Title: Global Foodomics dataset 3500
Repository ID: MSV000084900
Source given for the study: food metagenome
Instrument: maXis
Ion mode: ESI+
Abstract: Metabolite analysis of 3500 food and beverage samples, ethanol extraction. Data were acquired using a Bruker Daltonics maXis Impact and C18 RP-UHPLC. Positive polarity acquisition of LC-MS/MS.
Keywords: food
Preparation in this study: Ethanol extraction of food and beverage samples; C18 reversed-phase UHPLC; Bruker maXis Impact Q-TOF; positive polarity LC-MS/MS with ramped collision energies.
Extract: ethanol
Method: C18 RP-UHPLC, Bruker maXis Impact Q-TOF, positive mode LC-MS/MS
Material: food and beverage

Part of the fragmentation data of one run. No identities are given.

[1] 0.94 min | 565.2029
132.081|1
144.083|2
146.062|10
147.064|1
159.092|4
188.072|100
189.074|12
190.076|1
205.099|26
206.101|4

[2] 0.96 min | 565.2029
132.081|1
144.083|2
146.062|9
159.094|4
188.072|100
189.075|14
190.081|1
205.099|26
206.102|4
383.097|1

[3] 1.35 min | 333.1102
105.035|24
137.050|5
149.061|100
150.059|14
162.057|8
164.074|6
170.098|10
182.097|6
192.071|6
197.110|6
216.106|6
226.088|8
229.101|11
242.108|8
243.110|8
244.102|6
259.108|7
261.126|8
287.109|15
289.113|10
333.111|15

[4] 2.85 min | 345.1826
110.037|4
119.052|3
137.060|3
164.076|3
181.052|26
182.053|4
211.091|5
214.092|3
229.097|4
262.108|4
271.141|4
273.025|3
291.038|7
329.116|4
343.129|3
345.182|100

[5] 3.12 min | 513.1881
351.136|100
352.138|25
353.144|5
511.199|1
513.188|18

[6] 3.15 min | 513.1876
120.082|1
125.062|1
147.075|1
164.076|1
244.095|1
351.135|100
352.137|23
353.140|4
511.178|1
511.208|1
513.187|19

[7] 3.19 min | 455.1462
94.065|8
120.081|9
133.078|7
137.064|8
146.059|8
162.061|7
164.073|8
173.063|9
178.085|6
209.063|6
211.075|8
223.090|23
227.071|10
251.083|27
267.114|10
269.110|26
294.084|27
297.086|100
298.090|7
453.167|9
453.207|7
455.147|72

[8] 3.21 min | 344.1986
108.045|11
110.071|4
134.096|5
137.061|3
138.054|4
164.072|4
165.103|8
191.074|3
342.142|4
344.197|100

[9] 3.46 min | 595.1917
127.040|2
129.100|1
230.117|3
274.105|1
275.111|1
291.138|1
307.072|1
433.056|2
433.140|100
434.142|27
435.142|3
511.164|2
592.214|2
593.204|2
595.193|26

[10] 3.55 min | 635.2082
150.056|10
151.057|1
162.056|100
163.060|11
164.065|1
324.109|51
325.111|9
326.116|1

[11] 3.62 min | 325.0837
103.056|18
107.052|11
120.082|5
131.052|10
133.077|4
161.069|24
178.074|11
178.122|4
179.083|100
180.085|7
191.083|9
192.089|5
217.073|4
222.115|17
224.123|6
236.078|5
250.109|18
264.115|7
279.118|4
281.122|5
309.221|4

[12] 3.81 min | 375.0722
119.050|4
120.084|4
121.029|18
137.023|3
147.008|11
147.045|57
148.047|9
165.020|20
165.055|7
181.134|2
211.025|100
212.028|8
229.036|2
330.091|2
357.154|2

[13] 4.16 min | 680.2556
136.078|3
145.027|3
164.073|3
177.056|100
178.059|15
179.063|4
273.134|4
301.131|4
312.117|3
365.133|4
374.160|22
375.173|3
516.149|3
622.031|4

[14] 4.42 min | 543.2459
110.072|16
119.050|4
120.082|23
130.067|7
136.077|100
137.080|9
156.078|54
157.082|5
159.092|24
181.098|52
182.101|5
209.093|29
229.137|5
257.129|11
285.127|6
302.152|16
303.154|4
325.130|8
328.166|6
342.158|11
373.188|8
413.192|5

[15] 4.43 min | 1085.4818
110.073|3
136.077|2
156.078|16
159.093|3
169.078|5
285.126|2
302.152|4
328.167|2
342.158|6
373.189|9
374.190|2
413.196|3
514.245|9
515.246|3
697.308|7
698.317|3
714.336|8
715.336|3
902.414|2
903.413|2
930.418|3
1085.482|100

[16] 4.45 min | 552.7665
70.065|5
119.051|5
120.081|17
130.066|10
136.077|100
137.081|11
158.091|6
159.093|21
170.062|5
175.120|20
177.056|4
181.098|50
209.092|25
210.097|5
257.131|17
258.126|5
285.124|6
302.152|9
327.143|5
344.177|12
361.199|9
432.237|15

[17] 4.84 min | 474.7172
119.049|6
120.082|46
130.068|13
136.076|100
137.079|8
146.057|6
159.092|7
170.062|6
181.098|46
188.072|50
205.102|10
209.093|21
215.082|12
229.135|13
232.109|9
241.134|10
257.131|18
285.124|9
302.153|6
314.152|42
315.153|7
342.146|6

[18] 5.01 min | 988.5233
149.137|3
178.090|10
191.178|4
196.097|19
203.179|5
235.170|4
247.176|3
354.119|100
355.124|16
361.036|3
372.133|24
373.140|5
409.347|5
435.327|4
437.341|15
438.348|4
439.326|3
453.336|26
454.339|8
455.357|7
615.377|7
988.524|85

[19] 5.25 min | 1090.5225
141.019|10
145.051|14
159.031|11
163.061|16
176.072|41
191.180|18
205.196|22
220.062|94
221.064|12
247.171|11
296.078|26
321.083|20
396.094|13
414.105|30
439.359|100
440.361|36
472.110|24
490.121|24
928.472|11
1014.509|15
1015.510|12
1090.521|93

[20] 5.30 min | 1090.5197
176.072|44
191.181|10
205.197|16
220.061|85
221.064|9
247.171|8
261.187|7
296.078|23
314.088|18
352.104|8
370.117|10
396.095|10
414.103|30
439.359|33
440.360|11
472.109|81
473.113|15
490.120|86
491.122|16
1014.504|14
1015.508|8
1090.521|100

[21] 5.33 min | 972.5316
137.134|2
149.134|1
177.166|2
178.088|3
189.165|1
191.180|3
196.098|12
201.165|1
203.181|2
205.196|6
235.171|1
247.170|3
261.185|3
354.120|70
355.123|13
356.125|2
372.131|18
373.133|3
393.354|2
439.359|10
440.362|3
972.531|100

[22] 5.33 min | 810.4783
137.133|3
149.134|4
178.089|7
189.167|7
191.181|3
196.098|23
201.167|6
203.181|4
205.197|10
206.200|4
215.181|3
247.172|6
261.188|7
354.119|100
355.123|18
372.131|32
373.134|7
435.325|4
439.359|11
440.366|4
455.352|4
810.480|100

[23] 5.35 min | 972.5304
137.133|2
149.134|2
177.165|2
178.087|5
189.165|2
191.181|4
196.098|16
201.166|3
203.180|3
205.197|10
235.171|2
247.170|5
261.186|4
354.120|91
355.123|17
356.125|3
372.130|24
373.135|4
393.352|3
439.359|12
440.361|4
972.530|100

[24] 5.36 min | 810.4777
141.020|10
149.135|9
159.031|10
177.038|8
191.182|33
196.100|18
201.164|13
203.182|16
205.196|31
235.171|8
247.169|15
249.186|10
261.190|14
354.119|100
355.128|16
372.129|36
393.354|10
409.349|9
439.361|51
440.361|15
455.352|8
810.481|100

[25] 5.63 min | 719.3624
109.102|27
141.019|86
147.118|37
149.133|56
161.134|34
171.030|40
173.135|51
175.150|58
177.165|33
187.149|78
189.164|59
201.166|27
205.160|41
217.035|30
219.139|58
231.138|31
245.031|32
375.305|30
393.315|58
421.311|100
422.315|42
439.322|54

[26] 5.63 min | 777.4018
149.136|6
175.150|6
187.150|5
189.165|17
191.181|58
192.183|15
201.164|10
203.181|56
204.184|9
205.195|26
206.201|5
217.197|10
221.192|7
235.171|11
247.169|13
249.186|22
261.185|6
393.352|19
394.354|6
439.358|100
440.361|46
441.361|6

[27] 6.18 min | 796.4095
137.134|8
141.019|11
149.135|12
159.030|12
173.133|6
177.166|6
185.135|6
187.149|8
191.180|23
203.181|11
205.197|29
206.198|6
217.197|6
219.139|29
231.140|20
233.155|6
245.155|12
361.040|38
377.323|11
423.327|100
424.329|33
439.358|6

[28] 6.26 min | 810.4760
135.117|5
149.133|7
163.148|6
178.088|6
189.163|8
191.178|5
196.098|21
201.165|10
203.180|17
205.198|17
247.171|9
261.183|6
354.120|100
355.122|18
372.131|29
373.137|7
393.355|5
409.346|11
437.339|8
439.357|18
455.354|5
810.478|100

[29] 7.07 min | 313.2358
105.035|12
149.015|13
149.060|30
313.236|100

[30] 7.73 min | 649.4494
337.106|7
649.450|100

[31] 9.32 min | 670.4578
365.107|10
447.290|8
505.340|8
621.418|7
622.031|14
670.452|100

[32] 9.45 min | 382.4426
214.252|5
382.443|100

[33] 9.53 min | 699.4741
175.133|7
365.103|12
389.252|5
447.296|5
599.502|5
600.507|5
601.517|5
603.537|6
621.415|5
699.476|100

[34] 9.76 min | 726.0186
337.105|100
365.099|30

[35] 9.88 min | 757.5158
86.099|1
117.091|2
157.101|2
175.139|1
184.074|100
185.076|4
255.159|1
365.105|3
389.252|2
447.294|2
621.402|2
679.474|2
755.455|2
757.516|44

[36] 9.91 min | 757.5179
117.090|2
157.103|2
175.134|4
184.074|100
185.080|4
203.053|2
215.147|2
313.192|2
365.110|7
389.251|4
447.294|4
505.337|2
563.387|2
621.424|2
755.446|3
755.536|2
757.516|91

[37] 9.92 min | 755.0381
117.089|6
125.000|6
175.133|6
184.074|100
185.077|7
186.126|6
331.206|6
361.273|8
365.102|8
389.252|9
447.283|5
506.347|6
563.381|10
621.415|5
679.459|8
680.471|5
737.495|8

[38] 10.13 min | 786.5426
115.078|2
117.093|2
157.104|1
175.137|2
184.075|100
185.076|5
186.075|1
186.125|2
215.146|1
331.207|1
365.109|2
389.250|2
390.252|2
447.293|4
505.338|2
563.377|3
621.426|2
679.467|2
737.496|2
783.471|1
784.567|2
786.538|72

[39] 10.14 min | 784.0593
117.091|2
157.102|2
184.032|3
184.074|100
185.078|2
186.122|2
215.149|1
233.176|2
365.109|4
387.241|1
389.251|2
447.300|3
505.337|3
563.374|3
621.434|2
737.482|1
781.175|2
781.503|2

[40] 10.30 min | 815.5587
117.092|4
157.105|2
184.074|15
186.126|5
215.143|2
331.209|3
337.108|6
338.106|2
365.104|4
389.247|4
447.292|3
505.335|4
545.366|1
563.367|3
621.415|4
650.567|1
679.462|4
737.500|3
795.542|3
813.524|2
813.638|2
815.557|100

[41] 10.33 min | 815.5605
117.094|3
157.104|2
175.136|2
184.074|13
185.079|2
233.175|2
337.102|1
365.105|3
447.294|3
448.296|2
505.333|3
563.373|4
564.374|2
621.417|3
632.568|1
633.563|2
679.461|4
680.458|2
737.492|3
795.552|2
813.510|4
815.558|100

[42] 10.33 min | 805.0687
99.081|7
108.088|7
115.073|7
117.090|20
157.108|11
175.134|9
184.074|100
186.126|9
203.055|7
233.177|9
365.108|19
389.253|14
390.256|7
447.292|12
448.300|6
505.338|18
563.376|18
564.378|10
621.426|23
679.467|10
680.458|8
737.500|12

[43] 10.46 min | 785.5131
184.075|100
185.076|6
261.170|2
359.212|2
365.104|7
417.229|3
475.288|3
533.328|4
649.407|4
762.516|4
783.539|3
785.509|58

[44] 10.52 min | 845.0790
115.078|2
117.091|6
157.105|4
175.135|2
186.124|3
273.190|3
291.218|3
337.107|2
365.108|5
389.249|5
390.259|2
445.285|3
447.291|3
505.332|4
563.380|5
621.420|3
679.467|4
737.505|4
738.502|2
843.512|3
843.569|13
845.080|100

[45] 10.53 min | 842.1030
117.090|59
175.136|34
184.076|33
215.145|28
233.173|45
244.165|41
329.197|28
331.213|40
365.104|75
366.109|34
371.245|37
389.251|87
447.294|84
505.335|100
563.381|48
564.372|29
621.423|70
622.413|39
679.460|60
680.475|47
737.493|40
795.542|32

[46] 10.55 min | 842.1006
115.076|49
117.094|52
157.103|53
175.132|64
184.072|52
233.176|58
273.189|36
331.210|45
365.108|95
389.250|78
447.292|90
505.339|52
506.342|44
563.340|38
563.373|57
564.380|46
621.417|100
622.420|64
679.452|90
737.520|49
738.518|37
838.604|45

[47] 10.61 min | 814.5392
87.046|3
184.074|14
200.126|5
203.131|4
365.103|5
475.286|7
533.331|7
591.376|9
707.444|5
765.501|3
791.534|8
792.036|4
812.568|5
814.533|100

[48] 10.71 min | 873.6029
115.077|4
117.092|4
157.103|2
157.128|3
175.137|2
176.140|2
184.073|4
215.162|2
365.105|13
366.100|3
447.292|3
505.338|2
563.384|2
575.501|4
621.418|4
679.427|2
679.467|4
680.461|2
737.484|2
795.540|4
853.586|2
873.600|100

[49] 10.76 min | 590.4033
89.063|4
117.092|4
203.054|9
365.108|21
366.113|5
390.248|6
447.290|4
587.556|10
590.402|100

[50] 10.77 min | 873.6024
99.081|2
117.090|4
175.132|2
186.127|2
206.142|2
233.178|2
365.104|9
366.107|3
389.250|2
447.296|4
503.316|2
505.336|2
563.377|5
621.415|4
622.417|3
679.456|3
737.494|3
738.519|2
795.538|2
796.535|2
853.584|3
873.601|100

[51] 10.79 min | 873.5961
184.075|3
186.125|3
203.053|4
233.173|3
365.110|16
366.107|2
389.251|3
447.293|8
505.340|5
563.379|5
621.420|5
622.431|2
679.459|3
737.509|3
873.600|100

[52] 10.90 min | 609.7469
117.093|5
203.054|8
282.280|8
365.110|6
409.262|5
554.372|5
607.542|4
609.745|100

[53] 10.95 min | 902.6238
99.082|3
117.092|6
186.123|3
206.141|2
233.176|2
365.104|4
389.257|3
447.297|5
505.337|4
563.382|4
621.414|5
677.449|2
679.463|4
680.462|2
737.504|5
738.498|3
795.537|5
853.587|3
899.709|2
900.147|2
900.687|2
902.621|100

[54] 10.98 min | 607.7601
203.052|66
282.317|46
313.196|51
322.206|44
365.107|100
380.247|65
389.256|58
409.266|56
447.287|48
467.309|60
496.831|41
505.340|77
563.375|57
605.071|55
605.417|52

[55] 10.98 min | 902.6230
117.092|3
157.115|2
175.136|2
186.127|4
215.151|2
233.178|2
331.212|2
365.110|3
389.247|2
447.293|4
505.337|4
563.367|3
621.421|7
679.462|3
680.462|2
737.496|3
796.563|2
853.583|3
854.583|2
899.704|3
900.720|2
902.621|100

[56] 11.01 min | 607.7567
203.052|36
365.108|100
380.247|34
389.251|47
447.288|69
563.376|45

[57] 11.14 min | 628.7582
186.125|4
313.197|3
351.224|2
365.107|8
389.258|5
409.267|3
438.286|3
447.295|2
467.311|4
496.323|3
505.331|2
563.379|3
621.411|2
622.416|2
628.759|100

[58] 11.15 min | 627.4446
117.092|15
215.147|17
331.215|14
351.227|16
365.105|34
380.244|16
389.249|20
438.783|13
447.299|25
467.310|34
496.335|14
505.332|25
561.358|18
563.369|21
621.414|32
624.034|100
624.393|32
625.040|41
625.314|14
625.394|27

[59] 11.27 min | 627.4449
215.145|17
331.211|15
365.109|30
447.301|21
505.338|16
613.072|16
621.418|26
624.036|100
624.395|22

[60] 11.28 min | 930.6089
87.045|3
99.081|3
117.090|4
200.124|3
203.133|4
359.206|2
365.102|5
417.247|6
447.298|2
475.290|5
533.330|4
591.370|4
592.377|3
649.411|5
650.418|3
707.450|3
708.460|3
765.498|4
823.537|2
928.140|4
928.652|2
930.619|100

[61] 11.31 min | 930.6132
87.044|5
99.081|3
200.120|4
365.104|9
417.236|3
475.287|6
533.324|5
591.373|4
592.379|3
649.394|3
649.421|5
707.456|6
708.454|3
765.481|3
823.529|4
864.652|3
881.582|3
882.592|3
928.141|5
928.623|5
930.615|100

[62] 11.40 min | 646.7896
140.070|30
203.053|49
331.209|57
337.109|35
351.229|47
351.733|37
365.106|48
380.250|43
389.253|50
409.264|37
438.294|71
438.796|32
447.297|57
467.305|100
467.810|37
496.329|32
496.839|31
505.328|60
525.856|31
621.418|48
632.076|37

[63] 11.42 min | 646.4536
81.033|52
117.092|58
140.073|38
186.128|46
331.206|49
365.108|76
371.238|40
380.249|43
389.254|92
409.268|39
409.778|41
438.287|83
438.774|49
447.284|100
467.307|78
496.331|70
505.336|68
554.861|53
563.375|82
621.423|47
632.424|43
643.780|41
